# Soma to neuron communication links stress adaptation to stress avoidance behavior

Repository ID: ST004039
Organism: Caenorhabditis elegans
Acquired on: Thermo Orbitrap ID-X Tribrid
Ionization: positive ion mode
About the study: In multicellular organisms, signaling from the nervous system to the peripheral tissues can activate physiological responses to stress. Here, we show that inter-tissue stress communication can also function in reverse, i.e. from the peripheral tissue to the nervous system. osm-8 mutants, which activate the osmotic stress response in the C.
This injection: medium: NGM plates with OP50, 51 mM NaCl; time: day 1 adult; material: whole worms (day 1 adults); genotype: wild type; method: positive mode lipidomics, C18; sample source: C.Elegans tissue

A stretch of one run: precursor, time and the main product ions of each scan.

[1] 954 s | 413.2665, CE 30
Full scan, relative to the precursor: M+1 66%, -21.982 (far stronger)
54.111	60
55.144	55
57.701	59
63.545	60
83.782	59
96.176	58
130.665	57
274.830	67
333.946	65
413.265	100

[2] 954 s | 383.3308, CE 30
52.323	16
66.407	18
78.824	19
82.835	18
88.593	17
93.532	17
119.223	17
317.187	17
383.330	100

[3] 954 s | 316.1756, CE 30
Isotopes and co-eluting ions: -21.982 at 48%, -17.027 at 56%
65.790	79
78.641	97
151.293	88
227.052	100
280.046	88
298.924	87

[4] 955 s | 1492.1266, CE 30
184.073	100
185.077	15
424.342	8
605.550	98
606.552	68

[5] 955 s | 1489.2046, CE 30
184.073	100
185.077	6
292.738	1
617.342	1

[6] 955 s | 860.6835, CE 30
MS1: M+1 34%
184.073	100
210.185	9
605.555	12
617.820	9

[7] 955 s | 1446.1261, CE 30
322.792	47
343.613	41
589.559	100
1223.860	42

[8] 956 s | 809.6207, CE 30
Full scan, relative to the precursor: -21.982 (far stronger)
146.983	47
168.212	27
184.073	100
534.577	27
604.578	38
668.561	46
750.554	63
809.623	37

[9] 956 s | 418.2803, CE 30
55.232	74
59.229	78
71.909	81
83.569	71
103.659	95
118.574	100
135.946	85
168.066	82
174.590	80
176.627	79

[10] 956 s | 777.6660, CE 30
86.096	3
125.000	2
146.982	1
184.073	100
185.077	21
186.078	12
187.081	2

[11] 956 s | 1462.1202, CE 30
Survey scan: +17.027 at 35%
214.862	17
325.273	23
464.461	21
488.159	20
525.008	18
605.549	100
1240.676	18
1337.781	18

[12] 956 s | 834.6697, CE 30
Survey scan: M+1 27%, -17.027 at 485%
177.087	11
184.073	100
216.689	9
410.123	12

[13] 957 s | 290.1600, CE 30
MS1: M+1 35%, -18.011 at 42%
106.936	75
169.086	100
224.233	66
252.180	80

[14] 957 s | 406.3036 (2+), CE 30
85.388	28
97.064	36
177.075	25
179.203	26
397.298	100
406.305	56

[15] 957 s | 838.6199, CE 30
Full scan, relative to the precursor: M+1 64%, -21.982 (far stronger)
146.982	100
184.072	25
253.243	23
633.571	38
654.554	24
655.557	61
734.855	19
779.554	24
809.908	21
838.626	42

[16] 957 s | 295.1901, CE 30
51.175	92
113.068	92
126.910	91
165.782	100

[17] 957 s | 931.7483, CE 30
134.766	5
176.215	5
178.678	6
184.073	100
368.850	6

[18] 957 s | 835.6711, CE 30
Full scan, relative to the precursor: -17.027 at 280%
146.981	100
184.073	62
269.793	7
411.776	7
631.570	23
653.551	48
777.545	41

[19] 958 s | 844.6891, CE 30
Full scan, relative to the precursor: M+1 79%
106.513	9
141.273	8
184.073	100
184.653	9
273.148	9
616.579	10

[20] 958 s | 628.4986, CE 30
89.059	8
133.086	7
236.237	9
238.255	7
250.253	33
251.237	15
254.248	19
256.264	4
268.263	77
272.258	12
286.274	34
304.286	6
342.337	6
574.556	7
592.566	29
610.577	100
610.704	5
611.587	6

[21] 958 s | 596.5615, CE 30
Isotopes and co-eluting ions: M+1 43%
97.931	90
100.833	89
111.824	78
144.957	99
222.222	100

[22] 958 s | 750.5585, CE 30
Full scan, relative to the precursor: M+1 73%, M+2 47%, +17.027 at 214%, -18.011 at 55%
88.112	100
101.850	6
332.836	7
361.167	6
604.691	8
671.881	7
706.796	6

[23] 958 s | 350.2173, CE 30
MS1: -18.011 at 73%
97.065	88
139.043	95
233.847	87
296.902	100
313.310	83

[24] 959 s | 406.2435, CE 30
127.906	35
160.130	35
397.298	100
397.799	35

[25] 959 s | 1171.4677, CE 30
174.967	4
181.147	5
184.073	100
185.077	6
612.565	28
736.559	29
737.562	9
795.634	18
796.626	7

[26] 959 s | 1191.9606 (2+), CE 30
184.073	100
245.115	18
260.598	18
612.572	25
736.567	36
1378.883	19

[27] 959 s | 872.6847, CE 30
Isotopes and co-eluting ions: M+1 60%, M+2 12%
184.052	4
184.073	100
643.126	2
814.633	6

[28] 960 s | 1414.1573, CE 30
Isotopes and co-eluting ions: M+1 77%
184.073	49
350.809	31
612.574	92
736.564	100
795.633	46

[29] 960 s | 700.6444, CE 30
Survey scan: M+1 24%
134.953	100
532.446	92

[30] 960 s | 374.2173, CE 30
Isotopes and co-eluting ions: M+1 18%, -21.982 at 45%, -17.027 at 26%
59.060	84
88.112	100
109.101	82
143.113	72
147.050	61
161.084	81
313.004	64
332.929	71
